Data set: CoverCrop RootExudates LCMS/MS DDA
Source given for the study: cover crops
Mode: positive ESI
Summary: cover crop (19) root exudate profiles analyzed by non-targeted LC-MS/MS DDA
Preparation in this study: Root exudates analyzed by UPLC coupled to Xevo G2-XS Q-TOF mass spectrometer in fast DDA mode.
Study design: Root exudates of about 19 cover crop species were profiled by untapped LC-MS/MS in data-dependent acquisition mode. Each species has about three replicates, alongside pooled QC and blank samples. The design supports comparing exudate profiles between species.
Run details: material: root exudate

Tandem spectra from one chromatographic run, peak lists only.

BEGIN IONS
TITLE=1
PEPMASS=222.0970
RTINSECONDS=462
207.1044 100
206.0999 37
105.0298 16
171.1185 13
121.1064 11
97.9743 10
165.0701 10
208.1046 9
117.0754 9
121.1003 9
122.9510 8
107.0921 8
143.0057 8
191.0753 8
194.0917 8
91.0579 7
138.0686 7
166.0795 7
END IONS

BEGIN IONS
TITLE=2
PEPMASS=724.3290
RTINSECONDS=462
155.0713 100
241.1085 56
345.1567 39
259.1181 24
431.1929 18
173.0814 11
327.1480 10
242.1118 6
277.1310 5
363.1594 5
449.2047 5
517.2319 5
535.2426 5
260.1268 4
69.0312 4
156.0779 4
69.0388 4
346.1597 3
END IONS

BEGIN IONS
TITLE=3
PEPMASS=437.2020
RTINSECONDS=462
337.1395 100
157.0869 73
237.0547 53
146.9834 43
221.0564 33
338.1469 31
219.0461 26
386.2206 16
175.1520 12
396.1730 12
419.3355 10
265.0264 10
391.1116 9
356.1643 9
391.0945 9
410.3215 9
145.1080 9
219.0345 9
END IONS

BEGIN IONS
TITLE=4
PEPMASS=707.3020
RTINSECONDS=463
155.0698 100
241.1095 28
259.1140 25
331.2019 16
363.1721 14
174.0975 12
242.1226 12
431.1965 12
287.8138 11
401.1820 11
329.1405 9
277.1252 8
687.3093 8
691.4218 8
449.1931 7
173.0882 7
173.0750 7
581.4586 7
END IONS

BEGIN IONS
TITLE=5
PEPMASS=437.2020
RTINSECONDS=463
337.1415 100
157.0833 61
221.0597 40
146.9878 36
237.0533 23
187.1487 15
237.0454 15
227.1627 13
163.1031 12
395.2209 12
273.1771 10
377.1912 10
164.9903 10
269.1913 10
146.9796 9
355.2155 9
376.2899 9
383.2742 8
END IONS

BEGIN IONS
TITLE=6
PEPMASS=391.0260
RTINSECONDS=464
313.0760 100
253.0509 89
245.0479 52
351.1566 44
374.1820 40
189.1711 29
191.1045 25
282.0659 24
313.0930 24
227.1246 24
373.2495 23
244.1720 19
270.1882 18
163.1095 17
219.0955 17
265.7682 16
281.0727 16
213.0146 16
END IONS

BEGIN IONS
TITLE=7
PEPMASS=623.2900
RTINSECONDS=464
435.2086 100
435.1907 70
437.2217 70
329.1375 65
149.0309 60
427.2548 54
471.2837 52
409.1354 49
428.0975 47
576.2484 42
438.2043 40
482.1131 39
280.2274 37
485.3258 37
322.1212 36
265.1190 35
322.1414 35
523.2678 35
END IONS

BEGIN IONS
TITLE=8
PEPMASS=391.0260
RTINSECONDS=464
253.0574 100
313.0804 59
345.1117 19
215.0375 19
281.0577 17
354.2625 14
156.1789 13
193.1085 13
134.1009 13
219.0847 12
250.2144 12
205.1986 11
233.1700 11
373.2303 11
147.1193 10
235.0989 10
290.1500 10
107.0863 9
END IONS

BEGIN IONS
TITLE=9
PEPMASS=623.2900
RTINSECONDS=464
623.2953 100
583.3362 14
521.2720 13
513.3692 13
283.1674 10
583.1179 9
213.1182 8
220.1358 7
252.1393 6
504.3266 6
405.1386 6
583.3144 6
265.2068 6
317.2163 5
437.2097 5
435.2072 5
341.2072 5
209.0834 4
END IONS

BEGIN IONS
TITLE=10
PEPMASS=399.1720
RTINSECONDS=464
343.1398 100
297.1317 52
267.1224 43
327.1443 35
283.1150 30
269.0682 7
223.0581 6
269.0600 6
207.0666 5
225.0783 5
328.1512 5
197.0859 5
227.0541 5
271.0888 5
298.1349 5
327.1630 4
268.1216 4
284.1067 4
END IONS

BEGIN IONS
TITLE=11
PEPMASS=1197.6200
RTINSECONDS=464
507.1362 100
347.2290 64
1180.3195 64
459.1859 62
828.4577 62
816.3093 57
1080.1135 55
701.0692 51
873.9171 51
1180.5305 51
844.3146 47
768.1818 45
918.2828 45
1110.0546 45
1160.5715 45
1194.9203 45
153.9344 43
337.2264 43
END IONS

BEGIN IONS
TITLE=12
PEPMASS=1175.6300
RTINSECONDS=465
423.3647 100
581.3970 25
405.3526 21
251.0900 18
599.4032 15
424.3721 13
581.3774 12
424.3536 12
233.0774 11
617.3984 11
203.1541 8
177.1634 7
406.3613 7
425.3751 6
1129.5005 6
441.3719 6
203.1835 6
582.3952 6
END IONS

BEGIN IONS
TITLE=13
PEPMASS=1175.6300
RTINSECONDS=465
423.3640 100
251.0935 45
424.3710 39
604.9381 30
581.4023 21
582.4117 20
1029.5664 18
441.3817 16
1160.7761 16
744.4656 16
309.1238 15
618.4106 12
850.4616 10
959.5006 10
867.4924 9
1074.4493 9
599.3752 9
1175.6410 8
END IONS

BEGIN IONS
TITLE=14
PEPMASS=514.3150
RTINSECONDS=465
152.1079 100
252.1954 50
227.1278 25
270.2097 17
245.1420 16
124.1137 13
170.1205 13
497.3325 10
326.2328 10
514.3110 8
496.3213 6
253.1971 5
227.1403 5
342.1885 5
278.1393 4
171.1013 4
271.2043 3
153.1147 3
END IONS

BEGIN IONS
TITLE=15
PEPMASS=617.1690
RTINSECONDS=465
403.1036 100
421.1493 39
559.6487 25
432.2067 14
422.1583 12
89.0586 11
404.1049 10
473.2588 10
325.2014 9
404.0898 9
403.0781 9
535.3353 8
177.1197 7
572.3026 7
525.1624 7
267.1785 6
443.1301 6
207.0719 6
END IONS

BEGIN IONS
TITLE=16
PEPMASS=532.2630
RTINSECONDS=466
265.0478 100
392.7670 99
327.0916 62
135.0796 56
331.1411 54
363.1919 54
524.2781 52
417.1368 50
409.2327 48
403.3393 45
363.7346 43
407.2921 43
455.2741 43
204.9918 41
448.6975 41
404.1591 40
480.7316 40
123.1249 38
END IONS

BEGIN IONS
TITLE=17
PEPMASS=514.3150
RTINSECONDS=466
152.1081 100
252.1977 65
227.1276 13
270.2090 11
253.1983 8
153.1171 7
496.3322 6
201.1748 5
170.1143 5
416.3409 4
496.3162 4
358.2832 4
326.2361 4
171.0912 4
327.3526 4
497.3220 3
297.8622 3
242.1567 3
END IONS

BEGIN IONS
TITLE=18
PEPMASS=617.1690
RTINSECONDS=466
403.1043 100
421.1526 22
404.1109 12
443.1393 11
441.7386 8
229.0425 8
170.0975 7
600.3120 6
97.1038 6
133.0864 6
588.3439 6
520.2673 6
422.1514 5
512.2049 5
95.0917 5
265.1057 5
549.2023 5
559.5077 5
END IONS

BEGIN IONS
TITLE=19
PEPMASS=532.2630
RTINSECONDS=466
155.0407 100
215.1299 88
342.0816 77
201.1316 71
421.1674 56
407.0947 53
254.2174 49
169.1176 48
512.2458 47
229.0529 45
479.2056 45
523.3417 45
432.2376 42
377.0435 41
387.2180 41
456.0954 41
161.0622 40
395.2353 38
END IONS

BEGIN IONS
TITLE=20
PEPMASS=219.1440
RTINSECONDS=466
203.1445 100
133.1011 40
121.1054 27
93.0710 13
204.1534 13
170.1122 13
175.1466 11
119.0840 9
147.1194 8
133.1122 8
119.0933 8
161.1280 8
121.0974 7
143.0854 7
161.1073 6
145.0992 6
105.0719 6
161.1455 6
END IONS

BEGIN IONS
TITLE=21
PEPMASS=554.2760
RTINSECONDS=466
287.2158 100
194.1088 51
513.3259 36
495.0731 32
123.1217 26
340.1701 25
495.2313 23
372.3530 23
187.1602 21
382.7220 20
371.1336 20
527.7087 20
162.1433 19
500.2442 18
544.1582 18
242.2105 17
229.0489 17
434.2041 17
END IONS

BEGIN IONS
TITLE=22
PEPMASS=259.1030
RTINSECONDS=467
157.0996 100
105.0729 82
143.0851 58
157.1089 49
128.0634 34
129.0722 31
185.1340 24
142.0797 22
91.0546 19
144.0918 16
213.1304 16
107.0903 15
171.0787 14
158.1087 14
143.0779 14
172.1183 14
143.0926 11
71.0124 11
END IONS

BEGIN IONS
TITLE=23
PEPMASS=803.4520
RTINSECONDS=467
803.4565 100
188.1108 3
584.3249 3
704.9584 2
275.2149 2
647.1681 2
299.0944 2
663.2653 2
361.0684 2
662.7580 2
391.2862 1
477.1624 1
686.3094 1
319.0596 1
652.3429 1
479.9331 1
755.3276 1
221.1599 1
END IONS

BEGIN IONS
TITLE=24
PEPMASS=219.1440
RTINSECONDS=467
203.1438 100
133.1022 31
121.1004 23
119.0890 22
204.1493 19
173.1003 16
203.1578 15
161.0965 15
147.1146 15
145.1032 14
105.0721 13
157.1002 12
187.1124 10
119.0839 9
161.1401 9
170.1063 8
107.0878 8
147.0800 8
END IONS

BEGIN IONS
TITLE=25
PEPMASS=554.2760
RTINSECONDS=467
131.0706 100
234.1194 96
359.2103 90
473.1972 85
361.0626 81
513.2832 77
172.0400 75
519.3326 75
387.1491 73
302.1164 69
485.1495 69
265.2415 67
511.3017 67
438.7379 65
101.0606 60
111.0835 60
279.2114 60
436.0521 60
END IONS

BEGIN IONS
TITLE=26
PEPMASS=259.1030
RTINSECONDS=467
157.1012 100
143.0852 73
171.0873 45
143.0920 29
105.0681 27
142.0780 24
91.0566 23
167.0802 22
132.0615 21
91.0518 21
105.0750 21
167.0922 18
169.1170 18
133.1068 17
128.0669 17
121.1032 16
213.1285 15
141.0792 13
END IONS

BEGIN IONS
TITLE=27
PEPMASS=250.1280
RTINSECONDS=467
221.1199 100
235.1384 75
222.1250 29
95.0904 26
208.1152 23
221.1317 19
248.1416 15
91.0556 13
234.1396 12
220.1139 12
236.1422 11
180.0996 8
117.0760 8
191.0639 8
234.1245 7
135.1241 7
189.0714 7
173.1377 7
END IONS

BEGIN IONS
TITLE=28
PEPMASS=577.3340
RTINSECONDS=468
505.3521 100
537.2915 69
328.8896 62
283.1868 57
550.9131 52
505.3282 49
442.2640 49
521.7532 45
549.2925 43
357.2716 41
169.0875 38
381.0780 38
281.0090 36
479.2294 35
283.1676 32
352.2151 32
384.1393 32
414.2038 32
END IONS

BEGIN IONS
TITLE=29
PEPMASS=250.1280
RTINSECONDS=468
221.1211 100
235.1363 38
222.1249 23
234.1318 17
235.1460 17
179.0915 9
91.0539 7
208.1116 6
121.1009 6
95.0853 5
137.0302 5
221.1420 5
220.1216 5
123.1225 4
215.0769 4
107.0873 4
206.0918 4
248.1524 4
END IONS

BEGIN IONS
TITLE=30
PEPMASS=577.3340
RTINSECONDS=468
267.1413 100
449.2614 90
338.2398 83
541.3007 78
505.3412 73
161.1351 55
535.3287 49
515.2849 46
447.3041 45
189.0584 44
78.0359 40
339.1717 38
506.3348 38
210.2263 36
301.7240 35
173.0922 34
354.6815 34
359.8188 34
END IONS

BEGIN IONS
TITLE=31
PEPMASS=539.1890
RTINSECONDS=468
281.1006 100
367.1368 99
453.1739 58
195.0628 20
368.1423 12
454.1764 11
282.1059 8
END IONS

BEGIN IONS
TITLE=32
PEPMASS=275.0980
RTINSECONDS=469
105.0339 100
155.0864 35
129.0696 15
77.0400 14
183.0809 9
157.1047 8
201.0906 6
123.0481 5
129.0772 5
173.0952 5
106.0403 4
156.0917 4
153.0748 4
130.0751 3
201.0994 3
244.0654 3
142.0807 3
154.0781 3
END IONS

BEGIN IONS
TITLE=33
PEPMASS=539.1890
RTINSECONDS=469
281.1002 100
367.1371 85
453.1746 59
195.0639 14
368.1407 9
454.1775 8
282.1053 7
454.1950 3
END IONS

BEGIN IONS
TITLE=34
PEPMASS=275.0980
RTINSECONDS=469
105.0348 100
155.0871 25
77.0390 19
183.0801 10
129.0701 9
153.0719 5
201.0922 4
119.0850 3
130.0771 3
184.0918 2
123.0427 2
97.0636 2
93.0679 2
173.0942 2
148.1127 2
106.0427 2
246.1520 2
157.1042 2
END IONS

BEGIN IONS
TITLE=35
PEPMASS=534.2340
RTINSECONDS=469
155.0714 100
69.0346 27
156.0744 11
517.2996 7
241.1137 5
490.2975 5
392.1238 5
237.1678 5
69.0289 5
107.0660 5
401.0781 4
223.0733 4
343.0414 4
517.3250 4
114.0923 4
458.2144 4
70.0427 4
259.1145 4
END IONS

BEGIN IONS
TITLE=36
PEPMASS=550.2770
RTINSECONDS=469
495.0683 100
468.2269 54
421.0768 33
367.2017 26
421.0614 21
469.2182 19
207.0692 18
177.1666 18
469.2325 16
241.0140 16
349.0079 16
229.0571 15
369.1302 15
235.1737 14
465.1570 12
137.1313 12
255.2038 12
301.1806 12
END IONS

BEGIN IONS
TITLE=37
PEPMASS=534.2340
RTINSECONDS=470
155.0708 100
69.0378 23
69.0316 16
463.3186 9
156.0752 9
386.2465 8
386.6937 8
265.1057 7
457.3590 7
448.2501 7
222.0455 6
397.1977 5
322.9935 5
87.0463 4
109.0708 4
391.3035 4
517.2620 4
524.2754 4
END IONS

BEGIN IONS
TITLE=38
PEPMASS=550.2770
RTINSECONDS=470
550.2838 100
495.0650 34
421.0690 33
468.2260 16
256.9959 11
404.2273 11
468.2109 10
343.0358 10
278.0687 10
229.0421 9
332.2721 9
510.2581 9
203.1787 8
276.2315 8
336.1194 7
321.1257 7
116.1058 7
258.1534 6
END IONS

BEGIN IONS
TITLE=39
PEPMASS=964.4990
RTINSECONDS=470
964.4903 100
522.1201 1
187.1030 1
947.1313 1
345.0807 1
920.3874 1
428.7214 1
523.1363 1
787.2184 1
521.0989 1
610.2603 1
614.3331 1
836.1581 1
523.1205 1
921.5944 1
640.4093 1
649.1826 1
752.9035 1
END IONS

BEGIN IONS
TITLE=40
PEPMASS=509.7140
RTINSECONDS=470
491.2868 100
196.0816 81
301.1376 73
365.2619 67
341.1928 63
493.2748 60
305.1342 56
227.1273 52
205.1320 51
135.0861 49
242.2363 49
366.1354 45
376.3138 45
129.0707 42
349.2287 40
448.3014 38
204.0080 37
267.2499 37
END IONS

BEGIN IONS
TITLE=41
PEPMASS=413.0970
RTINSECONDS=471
290.1193 100
149.0245 77
289.1120 55
297.0404 52
297.0555 38
207.0674 29
355.0876 21
289.1287 18
298.0490 14
310.2641 14
335.0963 14
150.0211 12
271.1095 11
232.1218 10
291.1030 10
291.1153 10
373.2042 10
298.0384 9
END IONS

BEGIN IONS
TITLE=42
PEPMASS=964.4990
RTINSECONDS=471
964.4886 100
642.4015 2
541.1578 2
641.3852 2
521.1171 2
947.7192 2
132.8365 2
461.1862 2
918.2503 2
317.0557 2
652.9009 2
919.2598 2
523.1247 1
265.1788 1
316.0326 1
924.9347 1
946.3921 1
834.6871 1
END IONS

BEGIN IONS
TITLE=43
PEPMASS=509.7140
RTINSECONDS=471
236.1097 100
279.1943 80
481.0956 76
296.2205 73
492.3161 69
163.0325 68
492.2316 68
74.1013 61
210.0955 61
409.1813 61
191.0711 59
382.3064 59
469.3152 59
353.2368 58
423.2553 58
189.0504 54
405.3579 53
349.2439 51
END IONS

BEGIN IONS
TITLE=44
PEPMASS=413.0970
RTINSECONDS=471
297.0435 100
290.1181 85
149.0236 34
291.1132 33
289.1171 30
189.0594 25
245.0613 25
115.0619 19
207.0588 17
298.0527 13
218.0999 12
356.0902 11
289.1016 11
291.1255 11
217.0604 10
247.0969 10
298.0341 10
137.0996 10
END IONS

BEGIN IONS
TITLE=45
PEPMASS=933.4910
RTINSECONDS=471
933.4832 100
215.0977 6
133.0891 5
892.4900 5
634.5429 4
673.0663 4
159.0276 4
495.7232 4
924.9016 3
261.1330 3
916.3276 3
385.2011 2
357.2083 2
590.1667 2
833.2383 2
302.2436 2
589.2368 2
780.7642 2
END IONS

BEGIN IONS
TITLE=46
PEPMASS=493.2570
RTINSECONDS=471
261.1186 100
261.1072 78
475.2643 52
136.1217 34
281.1411 33
130.0517 32
95.0918 32
348.1669 30
352.2219 29
431.6902 29
105.0781 28
457.2566 28
482.3486 28
201.1469 26
310.2783 25
188.0678 23
95.0853 23
360.1632 23
END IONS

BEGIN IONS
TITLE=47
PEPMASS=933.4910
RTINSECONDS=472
873.4504 100
756.1179 70
395.2172 62
881.5432 62
861.9211 46
915.8021 43
653.3577 41
857.8746 41
506.7837 40
701.8963 40
776.4326 38
819.2734 38
791.3807 37
794.4113 37
917.1948 37
793.4247 35
912.8334 35
511.0919 33
END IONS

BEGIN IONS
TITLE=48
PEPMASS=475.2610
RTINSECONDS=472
393.1459 100
430.3003 83
395.1554 80
429.2129 80
393.1304 72
149.0360 71
458.2924 71
251.1479 64
329.1675 62
457.2718 58
328.2038 55
448.7897 55
160.0783 54
199.0997 52
200.1458 52
375.1351 48
419.1582 48
215.0607 45
END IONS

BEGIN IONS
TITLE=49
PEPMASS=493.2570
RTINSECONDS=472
261.1088 100
276.1246 61
135.1264 57
306.1973 47
409.2047 43
135.0832 38
431.1319 32
301.0381 31
261.1220 29
424.6520 28
411.2241 27
286.2209 25
472.8155 25
207.0688 25
250.1802 25
200.0645 24
248.0359 22
167.1112 21
END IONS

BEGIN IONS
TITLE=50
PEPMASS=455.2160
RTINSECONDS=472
291.1959 100
292.2007 13
255.0518 6
419.3219 6
91.0538 6
363.2372 6
163.1456 6
243.1741 6
415.1911 6
199.1497 5
409.3020 5
209.0821 5
277.1062 4
176.1091 4
165.0968 4
217.0828 4
224.1214 4
228.0752 4
END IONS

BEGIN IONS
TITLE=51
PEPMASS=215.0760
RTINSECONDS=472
155.0845 100
153.0734 98
129.0734 22
127.0532 16
128.0642 16
116.0655 16
115.0558 15
175.0566 15
77.0381 13
154.0751 12
141.0717 11
156.0858 11
156.0928 11
95.0907 10
105.0384 9
103.0561 9
142.0809 8
173.0650 7
END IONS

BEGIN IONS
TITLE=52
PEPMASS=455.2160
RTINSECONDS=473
291.1944 100
292.1933 10
342.0550 9
83.0832 7
436.3691 7
185.1405 7
158.0849 7
408.2823 6
231.1470 6
357.1759 6
337.1048 6
437.3623 6
121.0995 6
374.0901 5
415.1939 5
241.2176 5
369.1053 5
135.0845 5
END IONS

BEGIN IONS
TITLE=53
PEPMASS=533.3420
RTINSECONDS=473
435.1388 100
162.1287 67
461.2390 49
447.2755 48
478.2012 47
411.1399 46
389.1698 45
295.2516 44
304.1239 43
345.1370 41
488.3837 41
424.3362 40
451.1496 40
357.1692 38
411.2392 38
446.1956 38
493.1135 38
129.0634 36
END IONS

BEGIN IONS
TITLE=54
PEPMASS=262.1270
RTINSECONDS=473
247.1377 100
232.1109 29
248.1443 23
246.1337 21
142.0933 21
157.1062 16
203.1068 16
131.0836 13
119.0825 11
147.0813 11
233.1125 10
232.1261 10
133.0667 10
117.0661 8
127.0547 8
149.1044 7
160.0580 7
191.0802 7
END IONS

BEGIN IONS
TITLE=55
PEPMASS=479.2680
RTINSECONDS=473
435.2782 100
280.1742 95
351.1354 81
302.1236 67
461.2573 65
439.1509 64
397.1978 62
147.1203 49
293.1788 49
279.1341 46
336.0634 46
217.1166 45
167.0676 43
447.0163 42
439.2495 41
462.1967 40
396.1013 38
155.1340 36
END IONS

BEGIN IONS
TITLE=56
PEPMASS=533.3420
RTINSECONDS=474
285.1753 100
334.1698 91
416.8564 88
435.1398 79
295.2039 65
389.2343 63
386.2216 61
273.1613 60
295.1899 56
299.0139 52
329.1102 46
353.2971 46
479.2373 45
515.2571 41
379.1187 37
350.0788 36
436.1453 36
493.0333 36
END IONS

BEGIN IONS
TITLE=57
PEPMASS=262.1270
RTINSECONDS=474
247.1366 100
157.1030 65
142.0814 59
175.1144 59
246.1313 49
233.1175 49
119.0840 47
203.1076 43
105.0706 40
232.1123 37
206.0990 32
246.1191 29
260.1531 28
129.0667 28
134.0968 27
77.0448 23
120.0847 23
107.0507 22
END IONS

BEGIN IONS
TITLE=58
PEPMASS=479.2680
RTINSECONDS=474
240.2338 100
136.0844 98
186.0866 94
88.9736 83
341.2625 71
308.2051 65
246.0920 63
355.7562 62
135.0842 60
263.0465 58
275.1685 58
462.2977 58
379.1129 54
402.2035 54
433.1159 54
445.3056 54
346.1490 52
393.1969 52
END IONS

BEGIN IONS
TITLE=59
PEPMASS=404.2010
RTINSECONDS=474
263.1277 100
203.1075 100
235.1328 57
175.1133 24
231.1010 17
264.1308 16
267.1606 12
204.1115 9
295.1544 9
207.1395 6
147.1232 5
236.1341 5
245.1205 4
147.1128 3
277.1463 2
268.1606 2
185.0965 2
404.1993 2
END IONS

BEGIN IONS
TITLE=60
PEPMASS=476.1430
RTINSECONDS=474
229.0493 100
403.1884 60
207.0676 49
377.1671 49
476.1375 40
149.0238 37
290.2128 32
155.1063 32
394.4650 31
407.0829 31
288.1572 31
229.0414 30
268.1648 29
400.1023 29
158.9058 26
432.2849 25
395.0711 24
250.1536 23
END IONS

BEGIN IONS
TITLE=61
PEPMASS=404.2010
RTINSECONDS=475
203.1079 100
263.1275 87
235.1335 46
175.1130 22
231.1039 19
204.1095 11
267.1581 6
236.1398 6
207.1388 5
245.1169 5
264.1270 5
295.1528 3
122.1101 3
217.1226 3
147.1177 2
219.1513 2
176.1208 2
177.0935 2
END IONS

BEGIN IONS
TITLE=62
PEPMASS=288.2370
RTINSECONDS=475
149.1132 100
258.2271 94
135.1116 84
217.1865 84
119.0864 76
148.1178 75
145.1007 67
134.1048 61
202.1552 61
246.1908 61
174.1255 60
93.0636 58
273.1555 57
231.2047 54
186.9008 52
105.0717 51
106.0892 51
121.0496 43
END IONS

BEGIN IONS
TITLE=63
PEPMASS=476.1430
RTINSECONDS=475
207.0679 100
149.0291 81
448.7295 74
441.2582 73
207.0786 57
374.1069 56
375.2010 56
297.1418 52
209.0898 49
368.8935 49
198.0893 47
211.0997 47
353.1302 45
229.0468 42
194.8829 37
320.1939 33
225.0967 31
227.1327 31
END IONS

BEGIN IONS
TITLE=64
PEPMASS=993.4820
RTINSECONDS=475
993.4922 100
537.1124 11
925.4282 8
655.4164 6
659.3632 5
898.4041 4
912.8049 4
975.5000 4
822.0539 4
523.2601 4
847.2321 4
788.1281 3
847.4208 3
466.7728 3
949.1984 3
952.9935 3
394.4585 3
786.1678 3
END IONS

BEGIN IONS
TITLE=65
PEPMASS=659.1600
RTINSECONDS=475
229.0468 100
207.0692 43
149.0213 30
265.1122 29
640.6542 24
207.0600 22
581.2924 22
653.7790 21
643.0858 20
458.2614 19
230.0585 19
493.7319 19
153.1044 18
473.7857 16
396.1797 15
471.2552 15
333.2222 15
471.1530 14
END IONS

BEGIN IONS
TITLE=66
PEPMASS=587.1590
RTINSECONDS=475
207.0649 100
149.0205 79
413.1295 45
422.1708 32
215.0902 31
149.0326 28
208.0811 23
383.7074 22
458.3899 22
355.0802 21
410.2608 19
157.0541 18
488.1475 17
555.2973 14
553.4592 14
497.1045 13
393.7129 13
89.0696 12
END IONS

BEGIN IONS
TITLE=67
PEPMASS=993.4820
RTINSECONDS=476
993.4704 100
537.1183 3
681.1627 3
670.6436 2
225.1194 2
824.3011 2
289.9793 2
546.0197 2
633.3752 2
945.7465 2
891.9061 1
652.8038 1
343.0662 1
810.9335 1
912.0540 1
968.4441 1
770.3329 1
864.1060 1
END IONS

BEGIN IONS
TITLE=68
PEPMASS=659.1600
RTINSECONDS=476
229.0452 100
265.1201 34
265.1100 31
149.0228 29
135.0858 26
600.3618 23
207.0642 22
255.1933 20
387.1571 19
623.3588 19
227.1249 18
490.1784 18
253.1608 17
607.3307 16
321.1378 15
442.2683 15
415.2058 15
369.0927 14
END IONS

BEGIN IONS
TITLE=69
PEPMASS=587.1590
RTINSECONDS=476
207.0646 100
413.1194 51
149.0211 29
427.0495 24
247.0968 18
149.0334 18
555.2462 18
355.0923 14
277.0687 13
173.0915 12
233.1745 11
150.0292 11
307.2842 11
475.3147 11
413.0999 11
516.9062 10
317.1740 10
295.1219 10
END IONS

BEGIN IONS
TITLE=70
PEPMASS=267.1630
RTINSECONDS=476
119.0871 100
133.1016 74
161.1059 20
151.1145 19
147.1142 16
224.1425 16
109.1037 14
123.0810 12
137.0918 12
160.0920 12
81.0702 12
210.1262 11
133.1152 10
148.1198 10
217.2055 10
101.0197 9
186.1270 8
95.0819 8
END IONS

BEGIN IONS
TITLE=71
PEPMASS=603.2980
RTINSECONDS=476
227.1293 100
207.0647 83
397.2198 66
415.2368 63
603.2900 59
415.2228 39
413.1204 31
397.2327 29
585.3289 22
541.1910 21
149.0248 20
416.2375 19
125.1021 19
567.3204 18
171.1026 17
215.0873 16
413.1414 13
398.2400 12
END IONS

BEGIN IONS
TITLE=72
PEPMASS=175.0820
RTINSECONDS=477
145.0638 100
91.0541 71
115.0554 69
117.0693 48
119.0913 41
105.0714 35
142.0850 33
160.0895 32
141.0693 28
127.0523 25
159.0868 21
116.0673 17
107.0582 17
105.0672 17
158.0922 17
142.0779 16
77.0392 14
107.0863 13
END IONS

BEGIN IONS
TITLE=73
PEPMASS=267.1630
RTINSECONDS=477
133.1018 100
119.0866 64
151.1208 26
101.0239 26
147.1178 23
151.1095 20
123.1165 20
210.1280 20
105.0717 19
239.1718 15
253.1851 15
224.1439 12
211.1371 12
179.1057 12
196.1122 12
193.1255 12
137.0912 12
119.0786 11
END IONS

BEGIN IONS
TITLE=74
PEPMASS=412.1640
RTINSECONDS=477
297.0413 100
149.0232 65
189.0564 42
355.0840 21
207.0610 7
355.0987 6
137.0663 4
207.0726 4
298.0438 4
238.1589 3
121.0312 3
247.1004 3
150.1378 3
133.0289 3
289.1147 3
317.1809 2
395.3313 2
247.1786 2
END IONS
